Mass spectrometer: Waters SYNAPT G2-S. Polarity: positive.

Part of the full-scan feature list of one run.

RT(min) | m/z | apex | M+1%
14.37 | 448.254 | 2.2e2 | -
14.38 | 158.011 | 2.0e2 | -
14.38 | 244.644 | 2.7e2 | -
14.38 | 308.709 | 2.4e2 | -
14.39 | 229.048 | 3.4e2 | -
14.40 | 136.062 | 2.4e2 | -
14.41 | 331.714 | 3.4e2 | -
14.42 | 477.260 | 2.3e2 | -
14.45 | 205.663 | 2.1e2 | -
14.46 | 104.073 | 1.9e2 | -
14.47 | 111.092 | 3.4e2 | -
14.47 | 125.108 | 2.1e2 | -
14.48 | 333.148 | 2.1e2 | -
14.48 | 292.140 | 2.0e2 | -
14.48 | 171.112 | 3.5e2 | -
14.48 | 279.092 | 2.2e2 | -
14.49 | 205.160 | 3.6e2 | -
14.49 | 345.282 | 3.7e2 | -
14.49 | 171.149 | 3.4e2 | -
14.50 | 238.643 | 2.1e2 | -
14.50 | 421.236 | 3.0e2 | -
14.50 | 448.257 | 2.7e2 | -
14.50 | 136.063 | 2.4e2 | -
14.51 | 158.012 | 2.3e2 | -
14.52 | 150.112 | 1.9e2 | -
14.53 | 199.180 | 1.9e2 | -
14.54 | 331.216 | 3.0e2 | -
14.55 | 308.707 | 2.8e2 | -
14.55 | 171.113 | 2.1e2 | -
14.56 | 170.129 | 2.2e2 | -
14.57 | 514.296 | 2.4e2 | -
14.57 | 477.260 | 1.9e2 | -
14.57 | 492.279 | 2.0e2 | -
14.57 | 690.157 | 2.0e2 | -
14.58 | 331.212 | 2.9e2 | -
14.58 | 194.119 | 2.1e2 | -
14.58 | 345.282 | 4.1e2 | 17
14.58 | 448.253 | 3.6e2 | -
14.58 | 710.136 | 2.0e2 | -
14.59 | 147.011 | 4.1e2 | -
